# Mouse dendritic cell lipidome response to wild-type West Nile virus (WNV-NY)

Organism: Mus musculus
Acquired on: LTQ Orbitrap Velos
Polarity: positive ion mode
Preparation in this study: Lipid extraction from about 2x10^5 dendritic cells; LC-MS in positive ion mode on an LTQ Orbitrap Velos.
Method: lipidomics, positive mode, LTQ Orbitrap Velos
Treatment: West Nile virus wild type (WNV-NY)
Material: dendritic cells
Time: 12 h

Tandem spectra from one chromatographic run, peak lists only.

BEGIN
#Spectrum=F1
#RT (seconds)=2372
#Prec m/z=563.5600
mz;Intensity
280.348;15
282.265;100
283.139;4
309.121;2
323.283;2
334.378;3
473.477;6
475.399;3
489.338;2
491.521;12
500.521;2
507.415;3
508.408;3
509.437;4
517.440;3
518.595;3
528.528;9
529.429;2
535.269;2
545.539;32
546.501;11
547.180;4
END

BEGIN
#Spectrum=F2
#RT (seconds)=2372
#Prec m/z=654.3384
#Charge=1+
mz;Intensity
95.086;7
99.028;19
133.088;10
142.881;7
147.119;8
148.120;8
228.208;8
245.096;7
311.298;100
329.101;18
330.103;20
353.003;13
393.088;13
409.066;27
410.069;27
486.110;8
525.184;12
541.164;30
542.167;83
598.229;65
598.857;7
637.310;24
END

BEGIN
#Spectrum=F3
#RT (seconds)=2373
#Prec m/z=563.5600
mz;Intensity
263.209;6
265.225;9
280.303;22
281.336;9
282.257;100
307.327;9
313.326;3
335.365;4
419.307;6
437.455;5
455.354;3
475.276;4
491.517;20
505.421;3
506.186;3
507.261;6
508.212;4
528.518;3
533.199;3
545.536;28
546.748;12
554.542;3
END

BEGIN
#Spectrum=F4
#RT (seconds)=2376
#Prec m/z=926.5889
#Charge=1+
mz;Intensity
270.777;41
349.291;25
476.711;14
492.556;32
544.479;23
552.600;29
568.333;12
580.831;15
601.789;13
611.490;12
616.348;33
642.608;13
643.572;100
670.655;20
707.483;12
777.618;20
827.674;24
858.013;17
864.035;19
882.543;53
908.504;68
910.361;19
END

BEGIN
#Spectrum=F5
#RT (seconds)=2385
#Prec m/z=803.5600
mz;Intensity
203.088;5
204.214;4
219.145;100
220.150;82
221.234;18
232.972;6
291.273;4
299.725;3
349.399;5
386.953;4
416.005;3
473.924;6
502.962;5
561.037;14
598.569;4
616.790;4
618.010;4
678.214;5
729.943;6
730.686;9
785.177;6
786.464;38
END

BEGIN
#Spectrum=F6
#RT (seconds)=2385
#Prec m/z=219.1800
mz;Intensity
95.050;1
105.046;2
141.002;14
203.145;2
219.176;100
END

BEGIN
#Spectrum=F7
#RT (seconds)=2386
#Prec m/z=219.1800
mz;Intensity
135.098;26
141.032;100
149.034;27
163.199;27
175.086;5
177.107;12
177.952;8
201.253;50
203.186;14
END

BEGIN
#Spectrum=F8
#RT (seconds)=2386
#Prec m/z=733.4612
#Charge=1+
mz;Intensity
125.001;5
135.082;4
184.075;100
185.079;14
191.145;12
END

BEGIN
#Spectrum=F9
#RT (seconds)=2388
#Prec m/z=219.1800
mz;Intensity
119.062;12
121.879;5
133.869;4
141.047;100
145.107;5
147.066;3
149.158;11
159.207;4
163.177;64
173.098;7
177.066;12
178.045;10
190.193;4
191.123;10
201.054;29
203.230;12
204.126;5
END

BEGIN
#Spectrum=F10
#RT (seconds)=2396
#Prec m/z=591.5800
mz;Intensity
251.136;7
284.337;29
290.258;7
306.298;57
307.316;73
308.352;72
351.357;9
446.441;11
448.405;13
449.491;9
450.175;13
462.472;9
519.547;9
531.479;16
555.540;9
570.257;9
573.576;76
574.506;39
575.641;10
582.448;12
584.069;8
591.576;100
END

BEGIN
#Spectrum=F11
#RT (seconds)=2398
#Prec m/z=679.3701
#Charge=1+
mz;Intensity
184.050;64
185.237;12
335.303;11
361.158;18
369.273;10
443.359;10
469.274;14
531.412;18
551.619;11
561.392;11
587.471;15
594.027;19
619.448;15
623.310;66
637.689;10
643.783;11
647.521;11
657.204;17
660.804;16
661.602;100
662.516;26
670.092;27
END

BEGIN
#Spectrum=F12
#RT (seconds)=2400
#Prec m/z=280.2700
mz;Intensity
95.087;5
97.102;3
109.102;6
114.093;4
121.103;3
123.118;5
128.108;4
135.118;3
137.134;3
142.124;3
149.134;4
151.150;3
156.140;3
161.134;3
163.150;3
165.166;4
175.150;3
179.181;4
184.172;3
245.229;29
263.240;52
280.267;100
END

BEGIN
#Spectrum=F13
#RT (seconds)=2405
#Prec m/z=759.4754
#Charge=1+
mz;Intensity
184.043;100
185.081;21
217.094;14
219.114;20
325.307;7
457.526;9
468.230;12
476.351;13
504.153;9
524.341;52
525.163;7
617.716;35
618.571;15
630.294;33
631.199;11
658.500;8
675.363;8
686.543;13
703.263;11
724.787;9
741.573;29
742.576;17
END

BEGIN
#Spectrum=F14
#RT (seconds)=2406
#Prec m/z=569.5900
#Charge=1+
mz;Intensity
284.323;57
285.296;100
286.378;56
END

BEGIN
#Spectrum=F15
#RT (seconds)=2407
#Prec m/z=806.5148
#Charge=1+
mz;Intensity
152.008;5
184.075;20
219.176;4
241.159;3
370.177;20
588.347;14
806.515;100
END

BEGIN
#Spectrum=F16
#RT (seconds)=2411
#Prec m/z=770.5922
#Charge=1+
mz;Intensity
101.916;3
111.019;3
159.159;3
162.145;3
184.075;62
187.162;3
206.844;3
220.852;3
239.788;3
240.896;3
284.298;6
311.299;6
319.113;9
357.123;3
375.176;100
431.240;43
487.306;5
552.347;5
600.902;4
629.555;10
666.232;3
745.693;3
END

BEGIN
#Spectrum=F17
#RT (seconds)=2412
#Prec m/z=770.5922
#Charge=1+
mz;Intensity
375.216;7
431.237;27
487.261;100
488.089;3
629.009;5
629.679;13
770.598;2
END

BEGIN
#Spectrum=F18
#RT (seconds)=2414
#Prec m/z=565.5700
mz;Intensity
215.081;3
241.138;4
265.300;2
271.272;6
278.995;5
281.262;4
282.260;100
284.296;65
309.289;4
335.099;11
453.213;5
509.149;84
510.155;4
547.476;2
END

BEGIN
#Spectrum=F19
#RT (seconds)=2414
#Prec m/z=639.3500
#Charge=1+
mz;Intensity
147.118;11
148.121;6
239.051;6
331.135;23
337.027;19
338.030;21
339.033;15
369.189;6
387.199;5
393.090;18
394.095;39
395.095;26
433.164;10
449.157;7
450.156;9
451.160;11
470.124;8
471.131;8
526.188;23
527.190;56
582.255;23
583.254;100
END

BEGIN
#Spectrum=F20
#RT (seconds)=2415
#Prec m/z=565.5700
mz;Intensity
215.072;2
241.213;2
247.252;2
265.267;4
271.281;7
279.129;2
281.243;5
282.236;100
284.237;67
309.295;5
335.143;12
377.153;3
453.063;7
509.145;80
510.076;5
END

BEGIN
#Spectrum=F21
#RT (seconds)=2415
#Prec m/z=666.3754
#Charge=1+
mz;Intensity
215.145;3
223.054;3
271.208;7
279.117;8
335.180;11
382.266;2
383.270;2
433.158;5
453.127;7
509.190;38
565.253;17
621.316;100
END

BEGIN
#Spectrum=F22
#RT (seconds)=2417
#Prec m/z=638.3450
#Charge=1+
mz;Intensity
337.027;3
393.090;8
394.093;6
525.185;7
526.188;24
581.248;13
582.251;100
END

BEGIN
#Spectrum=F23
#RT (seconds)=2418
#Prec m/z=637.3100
mz;Intensity
337.027;2
393.091;7
525.185;21
581.249;100
637.312;83
END

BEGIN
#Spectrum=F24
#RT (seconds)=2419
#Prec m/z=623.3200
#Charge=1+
mz;Intensity
147.118;3
148.122;2
189.166;1
190.168;1
239.050;1
240.054;1
245.000;3
246.004;1
279.119;1
295.113;1
296.117;2
321.031;1
322.036;1
377.096;2
378.098;2
379.101;1
433.159;13
434.162;24
435.165;12
511.199;1
566.259;1
623.324;100
END

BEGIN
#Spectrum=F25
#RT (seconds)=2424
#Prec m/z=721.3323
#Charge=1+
mz;Intensity
313.130;3
369.139;12
471.212;3
515.177;31
532.416;2
592.358;7
609.259;16
633.333;4
665.312;100
666.145;4
689.296;6
END

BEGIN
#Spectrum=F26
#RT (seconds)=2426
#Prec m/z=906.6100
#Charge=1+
mz;Intensity
221.031;8
255.269;7
341.420;6
407.283;12
461.544;8
475.472;12
568.412;12
580.329;9
606.832;8
623.549;100
633.464;6
661.693;7
676.363;8
677.180;10
747.394;9
777.110;13
876.232;9
878.463;8
888.257;33
889.541;16
890.314;9
891.453;10
END

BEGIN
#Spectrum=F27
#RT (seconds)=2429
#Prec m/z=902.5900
mz;Intensity
262.092;3
287.232;5
311.324;100
355.189;2
370.188;4
415.133;3
443.506;3
547.355;7
601.939;5
603.672;51
607.027;5
621.177;3
629.504;4
725.771;2
748.332;3
783.628;3
788.395;4
842.432;3
858.062;3
866.708;5
884.943;26
885.748;29
END

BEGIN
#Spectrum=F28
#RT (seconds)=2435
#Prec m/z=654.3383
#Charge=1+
mz;Intensity
99.026;3
109.102;4
170.119;3
177.831;2
221.782;2
281.271;2
311.298;38
329.099;8
330.102;7
409.067;9
410.072;9
464.040;2
466.402;2
531.890;3
541.163;12
542.167;40
597.226;15
598.229;100
600.265;2
610.592;2
616.754;3
621.263;3
END

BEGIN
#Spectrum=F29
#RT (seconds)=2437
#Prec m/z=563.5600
mz;Intensity
263.267;14
265.289;10
269.317;8
280.308;55
281.326;9
282.338;100
284.337;18
307.261;15
313.188;10
449.299;8
465.502;7
473.502;11
475.102;11
477.486;9
491.541;39
507.397;17
527.372;13
528.373;12
531.513;10
545.545;49
546.675;47
552.739;7
END

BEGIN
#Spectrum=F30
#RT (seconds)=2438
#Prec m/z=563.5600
mz;Intensity
245.205;5
247.280;6
280.289;47
281.170;15
282.301;100
327.272;5
341.001;5
409.307;5
475.208;6
491.573;15
505.217;5
507.194;18
518.794;8
520.069;9
522.667;8
527.456;6
528.567;6
536.616;11
541.162;7
545.574;48
546.642;14
554.651;7
END

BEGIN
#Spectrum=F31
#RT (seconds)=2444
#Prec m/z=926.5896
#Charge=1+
mz;Intensity
282.195;21
328.175;27
387.147;31
446.365;26
506.522;16
517.538;17
574.207;23
598.198;18
643.483;100
677.542;24
678.424;20
703.990;25
761.602;63
765.663;22
766.525;17
775.688;18
850.473;19
870.425;21
894.812;33
899.604;17
908.627;67
909.488;19
END

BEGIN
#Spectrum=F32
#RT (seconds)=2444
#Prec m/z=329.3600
mz;Intensity
98.985;100
99.027;75
116.968;6
123.119;5
174.994;18
175.017;12
176.992;6
195.038;48
222.936;4
268.266;37
268.953;7
273.041;5
277.732;4
311.278;11
311.309;5
329.361;14
END

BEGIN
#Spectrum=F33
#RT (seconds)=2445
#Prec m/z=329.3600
mz;Intensity
99.044;11
137.049;4
175.027;35
176.937;10
189.090;9
205.223;5
218.166;4
247.231;6
251.014;66
252.132;14
252.975;100
254.033;11
255.143;9
257.173;5
268.307;28
269.181;10
273.066;29
274.288;5
301.171;7
306.967;5
311.233;97
312.283;15
END

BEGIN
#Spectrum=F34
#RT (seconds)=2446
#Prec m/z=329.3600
mz;Intensity
99.107;17
109.148;5
135.154;6
138.081;4
149.165;4
174.981;18
177.160;10
189.242;15
193.218;6
195.176;9
200.925;4
219.167;4
250.993;22
253.063;100
254.202;5
268.293;47
273.101;22
285.170;5
301.307;6
308.270;5
311.210;45
312.144;4
END

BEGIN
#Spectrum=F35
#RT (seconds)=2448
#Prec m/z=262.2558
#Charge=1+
mz;Intensity
135.007;13
164.176;15
181.104;13
187.202;15
206.206;18
220.001;6
227.198;14
244.105;100
245.061;55
246.050;7
END

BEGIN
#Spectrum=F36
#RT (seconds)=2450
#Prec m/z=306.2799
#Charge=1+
mz;Intensity
82.104;15
123.145;27
138.141;7
139.035;19
177.134;11
180.176;9
190.200;28
193.034;20
198.119;26
218.174;31
220.170;32
222.282;20
223.277;26
234.155;39
248.137;8
250.127;50
255.259;23
271.087;25
278.323;27
287.156;18
289.265;100
END

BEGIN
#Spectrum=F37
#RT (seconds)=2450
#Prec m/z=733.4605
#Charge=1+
mz;Intensity
184.003;100
185.090;17
447.298;2
450.225;3
548.297;2
592.534;4
604.209;11
660.426;4
677.621;4
678.960;3
698.408;8
715.515;8
716.506;22
END

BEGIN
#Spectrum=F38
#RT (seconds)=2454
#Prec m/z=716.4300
mz;Intensity
151.105;4
184.119;5
191.167;6
207.126;43
285.117;9
410.179;100
433.273;4
453.343;4
508.427;5
526.102;2
547.433;8
548.250;43
561.213;3
575.554;45
604.319;20
607.535;3
653.499;2
659.585;9
660.429;49
684.496;2
698.505;11
699.605;10
END

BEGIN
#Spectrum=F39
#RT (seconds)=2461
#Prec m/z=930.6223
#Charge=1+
mz;Intensity
311.303;11
489.230;6
519.503;9
603.465;13
621.450;8
629.491;13
639.181;8
640.157;13
647.514;16
680.317;8
700.598;15
724.790;8
794.647;16
832.894;8
864.629;26
870.015;8
870.785;6
874.510;16
885.607;18
912.724;39
913.732;60
930.621;100
END

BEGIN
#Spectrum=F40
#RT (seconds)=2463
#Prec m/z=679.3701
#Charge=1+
mz;Intensity
184.091;77
209.159;30
213.022;30
321.314;16
325.353;26
327.065;100
345.308;20
361.125;24
396.153;77
411.262;14
437.423;15
499.399;29
519.377;40
567.167;19
606.522;45
608.641;17
614.283;33
618.633;27
623.513;47
646.548;21
662.808;72
671.051;49
END

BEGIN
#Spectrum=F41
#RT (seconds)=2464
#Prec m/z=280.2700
mz;Intensity
95.087;5
97.102;3
109.102;5
114.093;3
121.103;3
123.118;4
128.108;3
135.118;3
137.134;3
142.124;3
149.134;4
151.150;3
156.140;3
161.134;3
163.150;3
165.166;4
175.150;3
179.181;4
184.172;3
245.229;29
263.240;48
280.267;100
END

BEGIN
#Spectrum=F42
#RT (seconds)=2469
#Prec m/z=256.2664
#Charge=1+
mz;Intensity
88.085;55
98.065;13
99.067;13
110.066;22
116.077;69
125.080;24
144.090;46
156.168;23
157.170;25
161.041;21
176.037;24
180.033;15
184.132;20
201.211;22
202.256;50
212.225;15
220.280;56
226.289;27
228.107;47
238.196;94
239.064;100
241.130;21
END

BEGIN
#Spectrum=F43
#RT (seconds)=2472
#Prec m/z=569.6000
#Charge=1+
mz;Intensity
284.260;44
285.255;100
286.252;46
286.912;3
457.275;2
513.219;10
551.341;4
552.535;3
END

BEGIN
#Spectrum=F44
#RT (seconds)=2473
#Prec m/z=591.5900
mz;Intensity
265.231;5
282.238;62
283.159;3
293.300;3
310.285;100
311.185;3
555.311;4
556.539;3
573.528;8
574.501;5
END

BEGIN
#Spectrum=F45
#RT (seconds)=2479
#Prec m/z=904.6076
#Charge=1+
mz;Intensity
265.174;11
312.283;16
317.280;17
326.782;12
388.226;4
604.620;16
605.523;33
617.708;11
621.198;100
669.538;28
711.088;10
771.562;7
772.624;17
806.296;12
841.460;10
849.370;20
860.518;25
887.397;63
888.063;10
896.070;23
900.366;22
END

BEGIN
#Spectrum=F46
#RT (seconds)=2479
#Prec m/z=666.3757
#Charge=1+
mz;Intensity
147.119;4
159.082;3
193.043;2
213.166;3
215.146;8
223.054;19
241.066;2
243.177;2
245.000;3
271.209;11
279.118;23
297.129;3
321.031;2
335.181;9
377.096;4
397.063;3
433.159;27
453.128;23
509.191;55
565.255;7
621.317;100
END

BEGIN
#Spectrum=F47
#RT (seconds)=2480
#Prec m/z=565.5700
mz;Intensity
215.165;5
241.177;5
243.254;2
271.149;13
279.177;4
281.302;5
282.241;65
284.271;30
335.148;22
453.106;9
509.193;100
510.279;8
END

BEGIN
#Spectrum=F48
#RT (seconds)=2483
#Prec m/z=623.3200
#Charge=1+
mz;Intensity
147.118;5
148.122;3
189.165;2
190.169;1
223.055;1
239.049;1
240.053;1
245.000;4
246.003;1
280.121;1
295.112;2
296.116;1
321.031;1
322.035;1
377.096;3
378.099;3
379.102;2
433.158;16
434.162;29
435.164;14
566.255;1
623.323;100
END

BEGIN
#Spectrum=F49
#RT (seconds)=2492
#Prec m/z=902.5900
mz;Intensity
311.292;12
483.235;8
486.515;13
603.599;100
605.590;4
617.716;6
619.950;9
621.362;17
635.485;6
729.459;9
749.529;12
763.892;6
801.891;8
823.852;4
829.219;6
830.176;11
841.145;8
861.289;5
867.632;17
874.116;9
884.535;7
885.856;45
END

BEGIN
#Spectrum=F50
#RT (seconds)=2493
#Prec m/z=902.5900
mz;Intensity
311.217;8
333.189;8
402.837;14
550.210;9
592.589;9
593.685;16
602.823;29
603.625;100
605.102;9
645.687;11
648.175;12
708.049;9
743.614;7
748.441;12
787.486;8
812.513;10
842.573;7
846.671;17
858.451;17
868.015;12
884.620;17
885.880;16
END

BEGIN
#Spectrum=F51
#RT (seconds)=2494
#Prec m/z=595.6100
mz;Intensity
285.304;42
286.326;15
293.232;2
294.279;2
309.708;2
310.336;45
311.329;100
312.319;70
353.158;7
523.455;5
539.334;15
540.318;4
577.478;12
578.480;6
END

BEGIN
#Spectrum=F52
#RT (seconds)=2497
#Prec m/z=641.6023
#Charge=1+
mz;Intensity
191.088;13
267.301;23
285.133;10
435.180;14
442.860;10
452.155;48
471.432;9
484.313;10
491.422;11
493.332;13
512.308;18
549.494;13
581.340;11
582.509;13
584.294;27
585.392;71
586.396;55
603.131;14
606.498;12
623.043;32
624.354;100
625.465;27
END

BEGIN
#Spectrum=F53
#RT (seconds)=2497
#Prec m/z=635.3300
mz;Intensity
159.082;3
163.113;23
213.166;3
215.145;11
219.177;75
223.054;5
241.198;13
243.177;4
271.208;26
279.117;19
297.128;2
335.180;21
353.191;3
361.100;16
411.079;2
417.164;7
467.143;30
523.206;100
579.269;98
635.332;38
END

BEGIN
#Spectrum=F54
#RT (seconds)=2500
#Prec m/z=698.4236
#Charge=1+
mz;Intensity
133.087;4
135.082;13
149.097;8
151.114;2
163.150;7
191.145;100
311.297;52
508.286;7
541.161;6
597.224;14
653.288;13
698.420;4
END

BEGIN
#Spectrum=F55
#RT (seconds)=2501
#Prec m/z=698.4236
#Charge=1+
mz;Intensity
191.187;6
311.254;12
315.331;2
452.216;18
506.276;2
508.304;33
586.299;9
642.372;100
653.248;27
680.600;2
681.556;27
END

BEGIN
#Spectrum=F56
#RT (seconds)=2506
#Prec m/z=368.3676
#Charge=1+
mz;Intensity
123.158;5
139.069;7
180.146;5
188.176;5
220.118;6
228.136;7
242.181;5
251.148;8
256.290;6
257.023;6
262.202;7
284.247;6
297.177;83
324.297;21
326.366;8
327.182;13
332.361;10
333.402;10
350.364;100
351.281;81
352.215;7
360.727;7
END

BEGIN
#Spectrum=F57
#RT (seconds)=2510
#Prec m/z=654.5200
mz;Intensity
311.278;38
542.166;2
597.285;4
598.243;22
599.264;3
637.437;100
638.290;3
END

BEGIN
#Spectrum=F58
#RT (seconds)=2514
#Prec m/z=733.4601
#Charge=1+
mz;Intensity
184.052;53
185.098;12
423.492;4
424.386;4
454.303;6
510.292;3
587.110;3
592.724;2
604.338;58
621.389;3
642.345;4
660.553;40
661.964;2
673.113;2
675.339;3
677.586;5
678.396;3
697.909;3
698.617;20
714.760;3
715.603;21
716.445;100
END

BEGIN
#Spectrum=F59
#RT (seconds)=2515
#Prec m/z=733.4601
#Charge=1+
mz;Intensity
184.059;49
185.066;8
191.012;2
345.195;2
398.164;3
423.187;4
470.192;3
473.327;3
510.395;2
515.487;2
565.663;2
604.284;57
605.195;3
621.429;6
642.379;7
660.414;45
687.224;2
688.339;4
698.404;20
715.391;12
716.414;100
718.047;3
END

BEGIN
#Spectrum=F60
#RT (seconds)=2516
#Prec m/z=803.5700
mz;Intensity
203.215;6
204.133;3
205.241;3
219.104;100
220.121;71
221.084;12
531.901;3
560.748;2
562.334;3
598.433;4
620.983;4
647.973;6
674.239;4
729.491;7
730.516;19
737.810;5
747.359;5
767.092;2
771.150;2
784.579;7
785.586;20
786.547;61
END

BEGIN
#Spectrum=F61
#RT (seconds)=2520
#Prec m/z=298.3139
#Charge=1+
mz;Intensity
111.129;12
134.171;4
153.111;3
154.062;3
171.223;5
186.176;4
199.187;3
225.063;4
226.149;14
240.205;6
242.057;9
243.234;5
244.255;8
245.240;9
251.844;6
254.217;5
263.203;46
266.312;10
270.206;8
280.279;58
281.214;100
283.144;5
END

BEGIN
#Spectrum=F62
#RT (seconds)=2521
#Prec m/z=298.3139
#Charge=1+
mz;Intensity
139.143;3
157.091;4
162.100;3
168.185;2
193.030;3
199.156;6
208.116;4
225.266;3
226.258;5
238.224;6
242.197;5
243.277;9
244.283;5
263.322;38
265.220;3
279.311;3
280.280;68
281.314;100
282.180;2
283.159;3
END

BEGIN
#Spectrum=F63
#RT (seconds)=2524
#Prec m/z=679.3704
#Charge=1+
mz;Intensity
185.204;18
327.199;100
341.216;7
351.109;22
370.119;19
407.225;14
577.381;23
619.719;14
623.375;70
661.429;67
662.651;72
END
